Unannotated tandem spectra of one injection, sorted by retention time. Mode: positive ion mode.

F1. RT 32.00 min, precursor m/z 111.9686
mass/charge | 59.9313 | 70.9426 | 79.9975 | 86.1027 | 88.0049 | 88.9529 | 89.0024 | 97.0100 | 98.0076 | 106.9632 | 107.0125 | 111.9683
Relative intensity | 2 | 35 | 3 | 2 | 6 | 35 | 46 | 11 | 100 | 27 | 14 | 5

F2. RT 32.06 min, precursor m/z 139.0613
mass/charge | 57.9357 | 69.0455 | 75.9459 | 93.0703 | 98.9618 | 111.0669 | 115.9643 | 116.9720 | 121.0401 | 121.1016 | 131.9741 | 132.9580 | 133.9743 | 139.0611
Relative intensity | 26 | 30 | 2 | 3 | 3 | 5 | 22 | 100 | 4 | 2 | 3 | 2 | 3 | 37

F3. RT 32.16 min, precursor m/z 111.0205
mass/charge | 78.9949 | 87.0047 | 88.0047 | 96.0097 | 97.0099 | 106.0150 | 111.0207
Relative intensity | 5 | 8 | 53 | 4 | 100 | 20 | 9

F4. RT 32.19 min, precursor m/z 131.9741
mass/charge | 62.9299 | 86.0969 | 88.0046 | 89.0026 | 90.9037 | 97.0099 | 98.0075 | 100.0248 | 106.0150 | 108.9138 | 115.9642 | 118.0351 | 121.9662 | 126.9246
Relative intensity | 34 | 32 | 34 | 20 | 100 | 60 | 36 | 10 | 18 | 14 | 12 | 10 | 38 | 21

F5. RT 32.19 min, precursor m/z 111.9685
mass/charge | 59.9311 | 70.9425 | 79.9972 | 88.0044 | 88.9529 | 89.0023 | 92.0111 | 97.0099 | 98.0076 | 106.9632 | 107.0014 | 107.0127 | 111.9687
Relative intensity | 3 | 31 | 3 | 7 | 39 | 48 | 3 | 10 | 100 | 19 | 3 | 22 | 5

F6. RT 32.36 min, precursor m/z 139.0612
mass/charge | 57.9357 | 69.0455 | 92.0118 | 98.9617 | 111.0667 | 112.0509 | 115.9641 | 116.9720 | 121.0397 | 133.9750 | 139.0612
Relative intensity | 24 | 35 | 2 | 5 | 5 | 3 | 24 | 100 | 2 | 3 | 40

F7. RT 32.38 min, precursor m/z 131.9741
mass/charge | 62.9298 | 86.0969 | 88.0048 | 89.0024 | 90.9038 | 97.0099 | 98.0075 | 100.0247 | 106.0152 | 107.0128 | 108.9142 | 115.9641 | 121.9663 | 126.9244
Relative intensity | 45 | 41 | 48 | 15 | 100 | 81 | 41 | 13 | 21 | 10 | 24 | 14 | 53 | 28

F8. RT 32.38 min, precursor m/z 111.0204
mass/charge | 69.0705 | 78.9949 | 78.9996 | 87.0045 | 88.0047 | 96.0097 | 97.0099 | 106.0150 | 111.0210
Relative intensity | 3 | 5 | 2 | 7 | 45 | 2 | 100 | 19 | 7

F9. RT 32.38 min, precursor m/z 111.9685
mass/charge | 70.9426 | 88.0050 | 88.9529 | 89.0025 | 97.0099 | 98.0077 | 106.9631 | 107.0015 | 107.0128 | 111.9687
Relative intensity | 32 | 3 | 29 | 46 | 9 | 100 | 25 | 3 | 15 | 7

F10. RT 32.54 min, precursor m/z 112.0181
mass/charge | 70.9426 | 88.9528 | 89.0024 | 97.0099 | 98.0076 | 106.9634 | 107.0129
Relative intensity | 31 | 39 | 45 | 8 | 100 | 20 | 12

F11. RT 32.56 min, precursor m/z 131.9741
mass/charge | 62.9299 | 86.0969 | 88.0046 | 89.0023 | 90.9037 | 97.0099 | 98.0078 | 100.0247 | 106.0151 | 108.9141 | 115.9641 | 121.9662 | 126.9244 | 131.9743
Relative intensity | 29 | 26 | 29 | 15 | 100 | 62 | 23 | 11 | 15 | 19 | 8 | 36 | 25 | 7

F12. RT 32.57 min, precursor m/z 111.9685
mass/charge | 70.9425 | 71.9577 | 79.9976 | 88.0049 | 88.9529 | 89.0024 | 97.0098 | 98.0075 | 106.9631 | 107.0128 | 111.9686
Relative intensity | 37 | 2 | 3 | 5 | 34 | 43 | 11 | 100 | 24 | 21 | 6

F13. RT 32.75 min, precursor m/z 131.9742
mass/charge | 62.9299 | 86.0970 | 88.0048 | 89.0024 | 90.9037 | 97.0099 | 98.0077 | 100.0246 | 106.0153 | 108.9140 | 115.9643 | 118.0352 | 121.9662 | 126.9244
Relative intensity | 28 | 28 | 42 | 15 | 100 | 81 | 38 | 10 | 13 | 22 | 10 | 9 | 37 | 22

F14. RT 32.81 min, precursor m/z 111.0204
mass/charge | 69.0706 | 78.9949 | 78.9995 | 87.0045 | 88.0047 | 96.0097 | 97.0099 | 106.0150 | 111.0207
Relative intensity | 3 | 5 | 3 | 6 | 57 | 3 | 100 | 19 | 8

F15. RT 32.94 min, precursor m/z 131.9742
mass/charge | 62.9299 | 86.0969 | 88.0047 | 89.0025 | 90.9037 | 90.9483 | 97.0098 | 98.0075 | 100.0247 | 106.0151 | 108.9141 | 115.9641 | 121.9662 | 126.9245
Relative intensity | 30 | 29 | 36 | 20 | 100 | 6 | 78 | 32 | 8 | 14 | 20 | 10 | 40 | 26

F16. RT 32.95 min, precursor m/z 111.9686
mass/charge | 70.9425 | 88.0048 | 88.9529 | 89.0024 | 92.0120 | 97.0101 | 98.0076 | 106.9632 | 107.0128 | 111.9686
Relative intensity | 33 | 5 | 38 | 46 | 3 | 11 | 100 | 27 | 18 | 7

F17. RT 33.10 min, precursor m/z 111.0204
mass/charge | 69.0707 | 78.9949 | 78.9996 | 87.0046 | 88.0047 | 97.0099 | 106.0150 | 111.0207
Relative intensity | 5 | 3 | 3 | 7 | 55 | 100 | 19 | 7

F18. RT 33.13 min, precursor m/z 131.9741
mass/charge | 62.9299 | 86.0970 | 88.0048 | 89.0024 | 90.9037 | 97.0099 | 98.0076 | 100.0249 | 106.0152 | 108.9141 | 115.9643 | 118.0349 | 121.9663 | 126.9245
Relative intensity | 36 | 31 | 37 | 15 | 100 | 65 | 31 | 9 | 15 | 10 | 13 | 7 | 35 | 17

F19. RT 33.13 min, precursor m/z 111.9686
mass/charge | 59.9311 | 70.9426 | 79.9977 | 88.0048 | 88.9528 | 89.0025 | 97.0098 | 98.0076 | 106.0149 | 106.9634 | 107.0127 | 111.9685
Relative intensity | 2 | 26 | 2 | 5 | 29 | 49 | 12 | 100 | 2 | 23 | 24 | 7

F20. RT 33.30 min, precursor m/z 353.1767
mass/charge | 83.0860 | 331.1371 | 333.1512 | 335.1663 | 353.1761
Relative intensity | 6 | 14 | 35 | 100 | 38

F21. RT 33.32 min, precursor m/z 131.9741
mass/charge | 62.9298 | 86.0970 | 88.0047 | 89.0023 | 90.9037 | 97.0099 | 98.0075 | 100.0246 | 106.0149 | 107.0128 | 108.9141 | 115.9641 | 121.9662 | 126.9244
Relative intensity | 37 | 35 | 30 | 17 | 100 | 90 | 33 | 11 | 14 | 9 | 20 | 15 | 42 | 23

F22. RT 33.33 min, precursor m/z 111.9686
mass/charge | 59.9310 | 70.0740 | 70.9425 | 77.9963 | 88.0047 | 88.9528 | 89.0024 | 97.0100 | 98.0076 | 102.0225 | 106.0152 | 106.9631 | 107.0127 | 111.9681
Relative intensity | 3 | 2 | 35 | 2 | 5 | 39 | 55 | 12 | 100 | 2 | 4 | 28 | 21 | 6

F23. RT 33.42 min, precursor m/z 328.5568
mass/charge | 149.0234 | 167.9967 | 170.2150 | 177.0017 | 190.0106 | 199.0147 | 217.0256 | 239.0393 | 264.0176 | 273.0228 | 286.0312 | 295.0357 | 297.2975 | 326.0544
Relative intensity | 14 | 11 | 10 | 70 | 19 | 100 | 19 | 37 | 21 | 24 | 21 | 30 | 11 | 21

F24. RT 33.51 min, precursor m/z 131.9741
mass/charge | 62.9299 | 86.0970 | 88.0047 | 89.0024 | 90.9037 | 97.0100 | 98.0076 | 100.0247 | 106.0152 | 107.0128 | 108.9141 | 115.9642 | 121.9662 | 126.9244
Relative intensity | 44 | 47 | 47 | 24 | 78 | 100 | 48 | 12 | 26 | 14 | 11 | 14 | 61 | 16

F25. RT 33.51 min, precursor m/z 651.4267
mass/charge | 53.9282 | 237.9928 | 255.0666 | 333.1509 | 335.1658 | 351.1609 | 353.1772 | 651.4205
Relative intensity | 3 | 4 | 8 | 19 | 100 | 7 | 97 | 9

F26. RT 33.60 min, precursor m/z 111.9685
mass/charge | 69.0705 | 70.0739 | 70.9425 | 79.9978 | 88.0047 | 88.9529 | 89.0024 | 92.0132 | 97.0101 | 98.0076 | 106.0151 | 106.9633 | 107.0127 | 111.9687
Relative intensity | 2 | 3 | 29 | 2 | 2 | 29 | 47 | 3 | 7 | 100 | 2 | 19 | 19 | 5

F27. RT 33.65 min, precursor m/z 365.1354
mass/charge | 66.0480 | 168.1638 | 347.2570 | 365.1353
Relative intensity | 7 | 6 | 14 | 100

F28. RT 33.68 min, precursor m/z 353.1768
mass/charge | 56.0008 | 95.0866 | 144.9957 | 189.0349 | 205.8007 | 255.0676 | 277.0355 | 281.0954 | 331.1335 | 333.1503 | 335.1662 | 351.1605 | 353.1771
Relative intensity | 3 | 3 | 3 | 4 | 3 | 12 | 3 | 4 | 8 | 29 | 100 | 6 | 77

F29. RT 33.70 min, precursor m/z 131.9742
mass/charge | 62.9300 | 86.0971 | 88.0048 | 89.0024 | 90.9038 | 97.0100 | 98.0077 | 100.0249 | 106.0151 | 107.0133 | 108.9143 | 115.9643 | 121.9664 | 126.9244
Relative intensity | 40 | 37 | 46 | 20 | 86 | 100 | 43 | 9 | 25 | 8 | 21 | 16 | 42 | 27

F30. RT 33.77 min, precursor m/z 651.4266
mass/charge | 259.0633 | 283.1133 | 285.1292 | 286.7824 | 331.1359 | 333.1519 | 335.1660 | 351.1602 | 353.1767 | 354.1793 | 357.1772 | 436.8431 | 563.0148 | 651.4239
Relative intensity | 4 | 2 | 2 | 2 | 5 | 13 | 90 | 5 | 100 | 3 | 3 | 2 | 3 | 3

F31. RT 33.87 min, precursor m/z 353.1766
mass/charge | 67.0551 | 81.0704 | 90.9481 | 233.0806 | 241.0518 | 255.0672 | 281.0977 | 283.1134 | 285.1299 | 331.1352 | 333.1512 | 335.1661 | 351.1600 | 353.1763
Relative intensity | 3 | 4 | 3 | 38 | 3 | 5 | 3 | 8 | 4 | 14 | 26 | 100 | 8 | 80

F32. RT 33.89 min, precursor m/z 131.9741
mass/charge | 62.9299 | 86.0969 | 88.0047 | 89.0024 | 90.9037 | 97.0098 | 98.0076 | 100.0246 | 106.0151 | 107.0127 | 108.9139 | 115.9644 | 121.9662 | 126.9243
Relative intensity | 44 | 39 | 51 | 24 | 83 | 100 | 47 | 12 | 22 | 12 | 16 | 15 | 47 | 27

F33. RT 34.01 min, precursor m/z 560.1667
mass/charge | 89.0602 | 163.0275 | 207.0536 | 233.0695 | 251.0788 | 277.0966 | 366.9067 | 439.7001 | 467.2784 | 491.0283 | 525.2870 | 538.1516 | 560.1663
Relative intensity | 12 | 6 | 15 | 13 | 10 | 6 | 5 | 5 | 5 | 8 | 8 | 7 | 100

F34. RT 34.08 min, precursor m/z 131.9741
mass/charge | 62.9299 | 86.0969 | 88.0046 | 89.0024 | 90.9037 | 97.0099 | 98.0076 | 100.0247 | 106.0152 | 107.0130 | 108.9143 | 115.9641 | 121.9662 | 126.9243
Relative intensity | 46 | 41 | 53 | 20 | 92 | 100 | 49 | 10 | 16 | 10 | 20 | 20 | 52 | 19

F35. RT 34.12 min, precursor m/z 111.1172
mass/charge | 55.0551 | 69.0706 | 78.9949 | 87.0045 | 88.0047 | 97.0099 | 106.0151
Relative intensity | 3 | 7 | 3 | 2 | 32 | 100 | 23

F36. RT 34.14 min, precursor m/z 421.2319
mass/charge | 116.0113 | 141.0899 | 146.9816 | 203.0443 | 321.1435 | 421.2310
Relative intensity | 7 | 6 | 33 | 7 | 35 | 100

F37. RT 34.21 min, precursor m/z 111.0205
mass/charge | 69.0707 | 78.9949 | 78.9997 | 87.0045 | 88.0047 | 96.0098 | 97.0099 | 106.0150 | 111.0206
Relative intensity | 3 | 3 | 3 | 4 | 48 | 3 | 100 | 17 | 4

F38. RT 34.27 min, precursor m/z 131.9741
mass/charge | 62.9299 | 86.0970 | 88.0047 | 89.0023 | 90.9037 | 97.0099 | 98.0075 | 106.0151 | 107.0126 | 108.9141 | 115.9644 | 118.0350 | 121.9661 | 126.9243
Relative intensity | 42 | 38 | 40 | 22 | 95 | 100 | 45 | 21 | 12 | 16 | 18 | 9 | 50 | 19

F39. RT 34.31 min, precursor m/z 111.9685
mass/charge | 70.9425 | 88.0048 | 88.9528 | 89.0024 | 97.0098 | 98.0076 | 106.0150 | 106.9632 | 107.0127 | 111.9685
Relative intensity | 24 | 2 | 26 | 47 | 6 | 100 | 3 | 22 | 23 | 5

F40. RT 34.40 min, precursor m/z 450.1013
mass/charge | 50.0111 | 92.0124 | 161.0639 | 163.0277 | 174.0719 | 181.0373 | 196.0856 | 207.0537 | 233.0689 | 277.0950 | 422.1347 | 427.1438 | 445.1483 | 450.1008
Relative intensity | 5 | 4 | 7 | 6 | 4 | 4 | 5 | 11 | 5 | 6 | 10 | 15 | 11 | 100

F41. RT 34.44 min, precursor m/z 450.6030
mass/charge | 161.0640 | 163.0271 | 170.2155 | 181.0382 | 207.0540 | 251.0801 | 277.0974 | 404.1258 | 422.1359 | 427.1419 | 428.0823 | 428.1389 | 445.1505 | 446.1487
Relative intensity | 43 | 40 | 32 | 35 | 75 | 34 | 48 | 35 | 33 | 100 | 36 | 73 | 44 | 86

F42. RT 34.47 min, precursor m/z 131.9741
mass/charge | 62.9298 | 86.0970 | 88.0048 | 89.0023 | 90.9037 | 97.0099 | 98.0077 | 100.0247 | 106.0148 | 107.0128 | 108.9142 | 115.9643 | 121.9661 | 126.9245
Relative intensity | 44 | 41 | 40 | 19 | 57 | 100 | 42 | 10 | 17 | 12 | 9 | 15 | 49 | 14

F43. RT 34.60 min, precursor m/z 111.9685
mass/charge | 70.9425 | 88.9530 | 89.0025 | 92.0103 | 97.0099 | 98.0076 | 106.9633 | 107.0127 | 111.9685
Relative intensity | 22 | 25 | 50 | 2 | 12 | 100 | 18 | 21 | 5

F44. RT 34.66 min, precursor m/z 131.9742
mass/charge | 62.9299 | 86.0970 | 88.0048 | 89.0025 | 90.9037 | 97.0100 | 98.0076 | 100.0248 | 106.0151 | 107.0129 | 108.9141 | 115.9641 | 118.0349 | 121.9662
Relative intensity | 55 | 39 | 59 | 30 | 61 | 100 | 55 | 10 | 23 | 11 | 9 | 17 | 10 | 68

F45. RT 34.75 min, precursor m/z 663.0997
mass/charge | 70.8883 | 92.0138 | 102.1391 | 105.0232 | 170.2206 | 323.9003 | 351.1625 | 351.7835 | 504.5022 | 507.8951 | 663.1010
Relative intensity | 5 | 13 | 6 | 6 | 8 | 7 | 23 | 6 | 10 | 7 | 100

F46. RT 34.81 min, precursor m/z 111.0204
mass/charge | 69.0706 | 78.9949 | 87.0045 | 88.0047 | 97.0099 | 106.0150 | 111.0207
Relative intensity | 3 | 3 | 6 | 55 | 100 | 16 | 7

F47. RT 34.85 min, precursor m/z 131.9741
mass/charge | 62.9299 | 86.0971 | 88.0047 | 89.0026 | 90.9038 | 97.0099 | 98.0076 | 100.0246 | 106.0149 | 108.9141 | 115.9644 | 117.9594 | 118.0352 | 121.9663
Relative intensity | 41 | 32 | 52 | 16 | 34 | 100 | 51 | 9 | 19 | 6 | 15 | 7 | 8 | 46

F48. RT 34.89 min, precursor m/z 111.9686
mass/charge | 70.9425 | 88.0048 | 88.9529 | 89.0024 | 95.0017 | 97.0098 | 98.0076 | 106.0151 | 106.9631 | 107.0127 | 111.9682
Relative intensity | 21 | 6 | 25 | 45 | 2 | 6 | 100 | 2 | 18 | 19 | 2

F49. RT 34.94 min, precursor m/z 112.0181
mass/charge | 70.9425 | 79.9975 | 88.0046 | 88.9528 | 89.0024 | 97.0100 | 98.0076 | 106.0149 | 106.9632 | 107.0128
Relative intensity | 19 | 2 | 3 | 21 | 46 | 6 | 100 | 2 | 18 | 19

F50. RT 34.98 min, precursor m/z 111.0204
mass/charge | 69.0706 | 78.9949 | 78.9997 | 87.0046 | 88.0047 | 96.0098 | 97.0099 | 106.0150 | 111.0206
Relative intensity | 2 | 4 | 2 | 6 | 34 | 2 | 100 | 21 | 6

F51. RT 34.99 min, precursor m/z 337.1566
mass/charge | 90.9483 | 108.9581 | 116.9637 | 235.0632 | 253.0878 | 255.1063 | 269.0834 | 271.0987 | 273.1154 | 286.1416 | 291.1250 | 296.1327 | 309.1338 | 314.1404
Relative intensity | 6 | 5 | 5 | 6 | 8 | 5 | 11 | 33 | 18 | 5 | 100 | 5 | 32 | 35

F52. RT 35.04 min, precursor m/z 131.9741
mass/charge | 62.9299 | 86.0969 | 88.0048 | 89.0025 | 90.9037 | 97.0099 | 98.0076 | 100.0246 | 106.0145 | 108.9142 | 115.9641 | 116.9719 | 121.9663 | 126.9243
Relative intensity | 38 | 37 | 35 | 16 | 100 | 62 | 32 | 9 | 13 | 22 | 13 | 7 | 45 | 25

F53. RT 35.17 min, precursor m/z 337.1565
mass/charge | 54.9103 | 151.0203 | 160.9892 | 165.0350 | 179.0517 | 205.0676 | 215.0356 | 269.0831 | 271.0986 | 273.1135 | 291.1247 | 296.1295 | 309.1354 | 314.1408
Relative intensity | 5 | 5 | 4 | 5 | 7 | 9 | 5 | 13 | 25 | 9 | 100 | 7 | 31 | 31

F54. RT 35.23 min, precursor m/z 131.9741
mass/charge | 62.9299 | 86.0970 | 88.0047 | 89.0024 | 90.9037 | 90.9482 | 97.0099 | 98.0076 | 100.0246 | 106.0152 | 108.9143 | 115.9644 | 121.9663 | 126.9245
Relative intensity | 41 | 37 | 52 | 27 | 49 | 6 | 100 | 34 | 10 | 13 | 9 | 17 | 50 | 11

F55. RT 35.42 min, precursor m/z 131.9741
mass/charge | 62.9298 | 86.0970 | 88.0047 | 89.0023 | 90.9037 | 97.0098 | 98.0077 | 100.0247 | 106.0152 | 115.9644 | 117.9597 | 118.0351 | 121.9662 | 126.9248
Relative intensity | 48 | 47 | 50 | 18 | 45 | 100 | 45 | 10 | 21 | 12 | 7 | 10 | 56 | 8

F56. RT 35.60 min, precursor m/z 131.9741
mass/charge | 62.9298 | 86.0970 | 88.0048 | 89.0024 | 90.9036 | 97.0099 | 98.0076 | 100.0247 | 106.0152 | 107.0129 | 115.9643 | 117.9597 | 121.9661 | 126.9245
Relative intensity | 51 | 61 | 64 | 29 | 26 | 100 | 52 | 10 | 22 | 20 | 24 | 9 | 57 | 10

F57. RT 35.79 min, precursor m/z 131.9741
mass/charge | 62.9299 | 86.0970 | 88.0049 | 89.0024 | 90.9037 | 97.0099 | 98.0077 | 106.0152 | 107.0129 | 115.9642 | 116.9722 | 117.9599 | 121.9661 | 126.9244
Relative intensity | 46 | 53 | 36 | 20 | 27 | 100 | 47 | 16 | 11 | 16 | 11 | 9 | 56 | 10

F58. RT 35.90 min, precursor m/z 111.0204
mass/charge | 69.0706 | 78.9950 | 78.9996 | 87.0047 | 88.0048 | 97.0099 | 106.0150 | 111.0208
Relative intensity | 3 | 6 | 2 | 4 | 49 | 100 | 15 | 8

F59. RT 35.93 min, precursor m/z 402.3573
mass/charge | 57.0707 | 71.0863 | 83.0857 | 166.9801 | 194.9740 | 198.9686 | 212.9841 | 283.2627 | 297.3011 | 299.3057 | 315.1042 | 353.1402 | 358.1463 | 402.3577
Relative intensity | 11 | 7 | 3 | 5 | 8 | 3 | 8 | 100 | 3 | 4 | 4 | 3 | 8 | 33

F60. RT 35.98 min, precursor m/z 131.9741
mass/charge | 62.9299 | 86.0970 | 88.0048 | 89.0025 | 90.9038 | 97.0099 | 98.0076 | 100.0248 | 106.0151 | 107.0128 | 115.9644 | 117.9598 | 121.9661 | 126.9242
Relative intensity | 45 | 44 | 45 | 16 | 34 | 100 | 50 | 13 | 21 | 9 | 13 | 8 | 44 | 8

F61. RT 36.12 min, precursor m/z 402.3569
mass/charge | 57.0707 | 69.0705 | 71.0862 | 166.9789 | 194.9737 | 212.9841 | 262.9541 | 283.2309 | 283.2626 | 299.3049 | 315.1043 | 353.1368 | 358.1454 | 402.3575
Relative intensity | 5 | 4 | 6 | 5 | 8 | 11 | 3 | 4 | 100 | 4 | 5 | 3 | 6 | 36

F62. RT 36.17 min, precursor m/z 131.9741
mass/charge | 62.9298 | 86.0969 | 88.0047 | 89.0023 | 90.9036 | 97.0098 | 98.0075 | 100.0248 | 106.0150 | 107.0127 | 115.9642 | 117.9599 | 121.9662 | 126.9243
Relative intensity | 52 | 48 | 45 | 13 | 38 | 100 | 51 | 10 | 20 | 12 | 18 | 9 | 46 | 9

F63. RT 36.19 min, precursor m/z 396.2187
mass/charge | 70.9580 | 71.0390 | 72.9376 | 81.0702 | 90.9485 | 232.1517 | 242.9149 | 331.1364 | 333.1495 | 335.1666 | 337.1815 | 353.1777 | 355.1922 | 373.2023
Relative intensity | 3 | 3 | 3 | 3 | 5 | 4 | 3 | 6 | 8 | 36 | 76 | 11 | 100 | 6

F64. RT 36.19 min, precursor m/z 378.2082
mass/charge | 54.9027 | 213.9029 | 333.1494 | 335.1652 | 337.1815 | 353.1765 | 355.1923 | 368.7553 | 373.9998
Relative intensity | 3 | 5 | 9 | 34 | 58 | 13 | 100 | 5 | 5

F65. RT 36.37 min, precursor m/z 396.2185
mass/charge | 90.9483 | 165.0362 | 251.0730 | 255.0678 | 257.0832 | 271.0992 | 331.1352 | 333.1503 | 335.1660 | 337.1816 | 353.1765 | 355.1924 | 373.2031
Relative intensity | 3 | 2 | 2 | 3 | 3 | 3 | 3 | 9 | 32 | 72 | 12 | 100 | 9

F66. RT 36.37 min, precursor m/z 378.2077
mass/charge | 90.9482 | 92.0111 | 110.9817 | 165.9709 | 251.0732 | 269.0842 | 272.8544 | 331.1336 | 333.1151 | 333.1487 | 335.1661 | 337.1818 | 353.1765 | 355.1923
Relative intensity | 3 | 4 | 2 | 2 | 3 | 3 | 3 | 4 | 3 | 14 | 36 | 71 | 16 | 100

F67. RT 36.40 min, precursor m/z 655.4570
mass/charge | 331.1368 | 333.1505 | 335.1660 | 336.1798 | 337.1816 | 353.1769 | 355.1924 | 373.2031 | 655.4584
Relative intensity | 2 | 5 | 27 | 2 | 73 | 9 | 100 | 4 | 37

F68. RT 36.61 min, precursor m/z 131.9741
mass/charge | 62.9298 | 78.9997 | 86.0970 | 88.0047 | 89.0024 | 90.9038 | 97.0099 | 98.0075 | 100.0246 | 106.0150 | 107.0127 | 115.9642 | 117.9596 | 121.9664
Relative intensity | 22 | 5 | 28 | 45 | 27 | 24 | 100 | 44 | 6 | 18 | 9 | 21 | 7 | 29

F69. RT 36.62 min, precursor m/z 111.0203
mass/charge | 78.9949 | 78.9996 | 87.0046 | 88.0047 | 96.0096 | 97.0099 | 106.0150 | 111.0208
Relative intensity | 4 | 3 | 3 | 47 | 2 | 100 | 16 | 7

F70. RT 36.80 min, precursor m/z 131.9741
mass/charge | 62.9299 | 86.0970 | 88.0047 | 89.0024 | 90.9037 | 97.0099 | 98.0076 | 100.0247 | 106.0150 | 107.0128 | 115.9642 | 117.9596 | 121.9662 | 126.9244
Relative intensity | 18 | 28 | 42 | 22 | 28 | 100 | 55 | 5 | 20 | 12 | 17 | 6 | 22 | 5

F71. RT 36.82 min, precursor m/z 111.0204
mass/charge | 69.0706 | 78.9949 | 87.0047 | 88.0047 | 97.0099 | 106.0150 | 111.0208
Relative intensity | 3 | 4 | 3 | 49 | 100 | 19 | 6

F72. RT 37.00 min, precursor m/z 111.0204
mass/charge | 69.0706 | 78.9950 | 87.0046 | 88.0048 | 97.0099 | 106.0151 | 111.0208
Relative intensity | 3 | 5 | 4 | 52 | 100 | 18 | 7

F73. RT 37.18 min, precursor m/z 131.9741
mass/charge | 62.9298 | 86.0970 | 88.0047 | 89.0024 | 90.9036 | 97.0099 | 98.0076 | 100.0246 | 106.0150 | 107.0129 | 115.9642 | 116.9724 | 121.9662 | 126.9249
Relative intensity | 25 | 28 | 49 | 20 | 10 | 100 | 49 | 5 | 16 | 8 | 14 | 7 | 29 | 5

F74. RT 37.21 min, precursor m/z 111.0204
mass/charge | 69.0705 | 78.9949 | 78.9996 | 88.0047 | 92.0117 | 97.0099 | 106.0150 | 111.0208
Relative intensity | 3 | 8 | 3 | 46 | 2 | 100 | 19 | 12

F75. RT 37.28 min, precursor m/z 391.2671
mass/charge | 57.0707 | 71.0863 | 85.1019 | 89.0603 | 148.9903 | 149.0231 | 167.0009 | 167.0333 | 310.6963
Relative intensity | 13 | 11 | 2 | 6 | 2 | 100 | 2 | 9 | 2

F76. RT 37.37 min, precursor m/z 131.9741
mass/charge | 62.9299 | 86.0969 | 88.0047 | 89.0024 | 90.9039 | 97.0099 | 98.0076 | 100.0144 | 100.0249 | 106.0150 | 107.0127 | 115.9645 | 117.9596 | 121.9662
Relative intensity | 20 | 27 | 41 | 22 | 7 | 100 | 43 | 5 | 5 | 13 | 6 | 12 | 7 | 26

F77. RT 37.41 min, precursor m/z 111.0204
mass/charge | 69.0707 | 78.9950 | 78.9997 | 87.0045 | 88.0047 | 96.0097 | 97.0099 | 106.0151 | 111.0208
Relative intensity | 2 | 6 | 2 | 3 | 48 | 2 | 100 | 19 | 9

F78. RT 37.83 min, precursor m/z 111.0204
mass/charge | 55.0551 | 69.0706 | 78.9949 | 78.9995 | 83.0861 | 87.0045 | 88.0047 | 97.0099 | 106.0150 | 111.0208
Relative intensity | 11 | 46 | 8 | 2 | 3 | 4 | 54 | 100 | 23 | 10

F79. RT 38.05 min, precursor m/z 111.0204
mass/charge | 55.0551 | 69.0706 | 78.9949 | 78.9995 | 87.0045 | 88.0047 | 97.0099 | 106.0150 | 111.0207
Relative intensity | 4 | 21 | 7 | 2 | 4 | 48 | 100 | 18 | 8

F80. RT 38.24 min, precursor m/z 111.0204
mass/charge | 69.0706 | 78.9949 | 78.9996 | 87.0045 | 88.0047 | 97.0098 | 106.0150 | 111.0207
Relative intensity | 6 | 5 | 2 | 2 | 43 | 100 | 21 | 7

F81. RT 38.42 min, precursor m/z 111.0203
mass/charge | 69.0707 | 78.9952 | 87.0047 | 88.0047 | 97.0099 | 106.0151 | 111.0209
Relative intensity | 7 | 6 | 2 | 35 | 100 | 26 | 6

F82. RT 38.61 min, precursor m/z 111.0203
mass/charge | 69.0707 | 78.9950 | 78.9996 | 88.0047 | 97.0099 | 106.0151 | 111.0207
Relative intensity | 4 | 4 | 2 | 50 | 100 | 18 | 7

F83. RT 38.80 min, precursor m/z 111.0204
mass/charge | 69.0707 | 78.9949 | 78.9997 | 87.0046 | 88.0047 | 97.0099 | 106.0150 | 111.0208
Relative intensity | 4 | 6 | 2 | 3 | 49 | 100 | 19 | 8

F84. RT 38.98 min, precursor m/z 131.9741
mass/charge | 62.9298 | 86.0969 | 88.0048 | 89.0023 | 90.9039 | 97.0098 | 98.0075 | 100.0249 | 106.0150 | 107.0127 | 115.9643 | 117.9596 | 118.0349 | 121.9660
Relative intensity | 25 | 37 | 46 | 33 | 7 | 100 | 48 | 5 | 16 | 9 | 17 | 7 | 6 | 32

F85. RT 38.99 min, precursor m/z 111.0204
mass/charge | 69.0706 | 78.9949 | 78.9997 | 88.0047 | 97.0099 | 106.0150 | 111.0209
Relative intensity | 4 | 5 | 2 | 52 | 100 | 19 | 7

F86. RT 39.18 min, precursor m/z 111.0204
mass/charge | 69.0707 | 78.9949 | 87.0046 | 88.0047 | 97.0099 | 106.0150 | 111.0208
Relative intensity | 3 | 4 | 2 | 40 | 100 | 23 | 6

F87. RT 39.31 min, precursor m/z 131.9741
mass/charge | 60.0451 | 62.9299 | 86.0970 | 88.0047 | 89.0024 | 90.9037 | 97.0099 | 98.0076 | 100.0245 | 106.0150 | 107.0128 | 115.9643 | 117.9598 | 121.9662
Relative intensity | 6 | 27 | 42 | 48 | 26 | 15 | 100 | 56 | 9 | 17 | 9 | 21 | 6 | 41

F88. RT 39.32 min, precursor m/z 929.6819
mass/charge | 92.0115 | 115.9538 | 306.7161 | 446.3873 | 451.3176 | 469.3287 | 483.2770 | 483.3439 | 541.9760 | 681.1922
Relative intensity | 8 | 5 | 6 | 7 | 8 | 92 | 10 | 100 | 7 | 10

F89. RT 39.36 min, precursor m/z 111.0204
mass/charge | 69.0708 | 78.9949 | 78.9996 | 88.0047 | 97.0099 | 106.0150 | 111.0209
Relative intensity | 3 | 3 | 2 | 37 | 100 | 23 | 5

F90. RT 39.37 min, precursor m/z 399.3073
mass/charge | 57.0707 | 66.9540 | 112.8725 | 136.1747 | 219.0680 | 296.2946 | 297.2555 | 299.1627 | 310.2837 | 382.8391 | 399.3069
Relative intensity | 3 | 3 | 3 | 3 | 3 | 33 | 4 | 4 | 7 | 4 | 100

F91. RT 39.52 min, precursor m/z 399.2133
mass/charge | 57.0707 | 71.0863 | 92.0137 | 131.9986 | 148.8835 | 192.9201 | 219.0644 | 285.1382 | 296.2940 | 310.2806 | 329.1750 | 399.2146
Relative intensity | 14 | 8 | 7 | 6 | 7 | 7 | 9 | 7 | 100 | 11 | 10 | 98

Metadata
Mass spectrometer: Q Exactive
Study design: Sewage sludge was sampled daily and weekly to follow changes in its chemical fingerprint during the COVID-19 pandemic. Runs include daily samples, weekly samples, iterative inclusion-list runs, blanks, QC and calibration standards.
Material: sewage sludge
Method: iterative inclusion list acquisition
Project: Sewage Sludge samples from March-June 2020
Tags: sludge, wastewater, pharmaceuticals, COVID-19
